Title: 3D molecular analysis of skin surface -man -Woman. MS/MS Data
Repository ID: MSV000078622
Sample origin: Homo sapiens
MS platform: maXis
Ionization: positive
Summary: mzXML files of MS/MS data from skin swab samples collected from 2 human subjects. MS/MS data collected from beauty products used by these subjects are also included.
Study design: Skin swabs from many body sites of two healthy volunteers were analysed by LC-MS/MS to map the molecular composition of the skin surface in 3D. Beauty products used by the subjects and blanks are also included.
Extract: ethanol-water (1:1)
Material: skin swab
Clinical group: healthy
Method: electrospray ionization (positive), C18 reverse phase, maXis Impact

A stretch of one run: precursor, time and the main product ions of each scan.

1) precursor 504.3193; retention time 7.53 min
1. 117.9562 : 413
2. 144.8884 : 207
3. 238.9518 : 723
4. 251.7990 : 809
5. 251.8274 : 413
6. 264.8919 : 431
7. 265.1414 : 517
8. 278.1739 : 603
9. 292.9310 : 672
10. 304.8882 : 500
11. 311.2673 : 500
12. 347.0502 : 672
13. 357.1524 : 706
14. 365.1408 : 775
15. 368.3960 : 155
16. 369.2408 : 775
17. 371.2476 : 500
18. 381.2621 : 413
19. 395.0647 : 637
20. 460.8200 : 758
21. 461.3500 : 551
22. 468.7884 : 620
23. 469.2885 : 775
24. 479.8418 : 431
25. 480.9630 : 758
26. 482.1466 : 327
27. 489.5300 : 448
28. 493.3422 : 241
29. 497.0316 : 500
30. 500.5655 : 396
31. 500.9174 : 431
32. 501.3763 : 758
33. 501.8265 : 999
34. 502.2859 : 620
35. 502.3840 : 551

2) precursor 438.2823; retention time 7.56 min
1. 227.1064 : 71
2. 255.2089 : 52
3. 263.1392 : 60
4. 288.9185 : 51
5. 311.2920 : 40
6. 324.8941 : 57
7. 330.6993 : 64
8. 340.2024 : 64
9. 354.8543 : 44
10. 363.2418 : 54
11. 371.2516 : 81
12. 372.1764 : 43
13. 373.2215 : 48
14. 382.3045 : 60
15. 405.7061 : 38
16. 411.8065 : 44
17. 418.3431 : 60
18. 427.3019 : 58
19. 427.7868 : 64
20. 428.2899 : 45
21. 434.9887 : 43
22. 435.2095 : 55
23. 435.7994 : 55
24. 436.1934 : 45
25. 436.7797 : 47
26. 438.2864 : 999

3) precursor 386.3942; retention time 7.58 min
1. 294.0396 : 106
2. 306.8728 : 85
3. 329.3112 : 135
4. 332.8132 : 103
5. 338.3772 : 65
6. 347.2917 : 47
7. 350.3747 : 120
8. 366.3670 : 100
9. 368.2361 : 118
10. 368.3916 : 323
11. 369.4039 : 156
12. 371.0027 : 24
13. 371.2672 : 62
14. 384.3078 : 106
15. 386.3965 : 999

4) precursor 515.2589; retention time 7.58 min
1. 130.9980 : 193
2. 226.9447 : 153
3. 277.1793 : 287
4. 297.2325 : 193
5. 314.9975 : 124
6. 333.8052 : 99
7. 350.2669 : 341
8. 351.2719 : 203
9. 381.3287 : 99
10. 387.2006 : 163
11. 402.2142 : 223
12. 411.1650 : 153
13. 435.3504 : 203
14. 435.3795 : 168
15. 436.3643 : 178
16. 481.3871 : 168
17. 509.1930 : 129
18. 512.4724 : 193
19. 513.3289 : 45
20. 513.3740 : 213
21. 515.2665 : 999

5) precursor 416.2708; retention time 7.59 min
1. 83.9060 : 68
2. 158.8136 : 133
3. 199.1178 : 123
4. 221.1444 : 82
5. 251.2817 : 84
6. 295.2558 : 75
7. 297.2737 : 72
8. 299.1848 : 77
9. 305.1077 : 80
10. 307.6893 : 92
11. 313.2078 : 75
12. 314.2738 : 84
13. 331.2175 : 135
14. 337.3419 : 84
15. 359.2474 : 116
16. 370.7842 : 106
17. 372.2113 : 92
18. 378.4076 : 84
19. 396.8118 : 111
20. 413.2582 : 77
21. 413.3189 : 60
22. 413.8006 : 92
23. 416.2707 : 999

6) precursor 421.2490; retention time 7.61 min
1. 139.1276 : 248
2. 173.0551 : 45
3. 177.1664 : 225
4. 181.0205 : 383
5. 216.9172 : 233
6. 284.9167 : 368
7. 288.9117 : 218
8. 293.2071 : 398
9. 304.7008 : 293
10. 320.7209 : 270
11. 353.2637 : 999
12. 354.2638 : 623
13. 354.8656 : 53
14. 356.2767 : 315
15. 364.2667 : 346
16. 364.7493 : 308
17. 387.2511 : 233
18. 419.2556 : 300
19. 419.3167 : 330

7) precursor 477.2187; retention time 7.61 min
1. 172.1399 : 37
2. 173.1886 : 58
3. 199.1035 : 131
4. 226.9475 : 116
5. 279.0654 : 134
6. 280.0594 : 265
7. 289.1892 : 91
8. 311.3096 : 152
9. 331.7209 : 183
10. 350.7346 : 149
11. 350.7607 : 128
12. 353.2664 : 113
13. 404.6605 : 104
14. 411.3018 : 67
15. 432.2161 : 64
16. 471.6977 : 58
17. 472.0392 : 52
18. 472.3247 : 73
19. 474.3379 : 119
20. 477.2251 : 999

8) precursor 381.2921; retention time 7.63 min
1. 120.8706 : 76
2. 187.0822 : 130
3. 189.1596 : 156
4. 239.8972 : 23
5. 263.1713 : 111
6. 294.1995 : 126
7. 298.9984 : 172
8. 305.9804 : 153
9. 306.0884 : 65
10. 379.2728 : 130
11. 381.2978 : 999

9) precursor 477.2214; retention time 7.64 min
1. 133.0907 : 94
2. 199.0363 : 148
3. 207.1166 : 145
4. 237.0973 : 170
5. 279.2208 : 101
6. 321.1918 : 94
7. 331.2137 : 98
8. 369.9605 : 148
9. 413.7964 : 51
10. 460.3122 : 130
11. 466.4776 : 72
12. 470.6826 : 43
13. 474.3102 : 203
14. 475.2189 : 98
15. 475.3047 : 94
16. 477.2218 : 999

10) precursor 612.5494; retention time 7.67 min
1. 125.1331 : 257
2. 133.0865 : 285
3. 178.1161 : 280
4. 197.2320 : 291
5. 220.9282 : 240
6. 232.1463 : 188
7. 253.1148 : 280
8. 255.2317 : 331
9. 256.2437 : 308
10. 265.1610 : 274
11. 272.9407 : 211
12. 283.2630 : 422
13. 285.2427 : 188
14. 329.2439 : 211
15. 397.2438 : 217
16. 405.9188 : 228
17. 409.3748 : 131
18. 413.0031 : 177
19. 415.2566 : 240
20. 416.3672 : 223
21. 416.5012 : 143
22. 477.2993 : 143
23. 481.3257 : 166
24. 503.4958 : 188
25. 504.2553 : 160
26. 547.9955 : 257
27. 558.1199 : 188
28. 567.4451 : 205
29. 571.4014 : 120
30. 573.3395 : 371
31. 592.0089 : 274
32. 592.3673 : 371
33. 594.4230 : 263
34. 609.3795 : 257
35. 610.2986 : 188
36. 612.5584 : 999

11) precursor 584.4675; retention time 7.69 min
1. 133.0835 : 703
2. 133.9851 : 671
3. 156.0984 : 484
4. 241.2461 : 453
5. 244.1670 : 609
6. 245.1071 : 890
7. 311.2810 : 500
8. 311.3126 : 468
9. 329.3161 : 515
10. 330.3008 : 531
11. 346.7792 : 734
12. 349.4083 : 578
13. 362.9151 : 406
14. 384.1937 : 624
15. 389.6631 : 531
16. 442.2327 : 453
17. 487.3521 : 562
18. 501.3677 : 937
19. 502.3914 : 703
20. 515.8786 : 500
21. 518.3453 : 578
22. 523.4284 : 562
23. 545.3792 : 500
24. 565.2747 : 312
25. 567.4478 : 999
26. 568.4278 : 983
27. 568.4671 : 578
28. 569.3707 : 468
29. 569.4324 : 343
30. 571.1625 : 421
31. 581.3489 : 531
32. 581.4545 : 375
33. 582.0018 : 656
34. 582.5829 : 406

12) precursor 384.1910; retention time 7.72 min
1. 98.0005 : 99
2. 142.9898 : 106
3. 160.0143 : 101
4. 198.1130 : 34
5. 219.1798 : 75
6. 243.1478 : 43
7. 257.0942 : 118
8. 272.0683 : 157
9. 286.1605 : 101
10. 287.1985 : 70
11. 287.9714 : 51
12. 314.0435 : 39
13. 317.1445 : 72
14. 338.3799 : 65
15. 347.3278 : 111
16. 351.3678 : 77
17. 359.1859 : 87
18. 364.2812 : 113
19. 366.2745 : 106
20. 368.3826 : 104
21. 381.7669 : 68
22. 382.1092 : 63
23. 382.3076 : 60
24. 384.1946 : 999
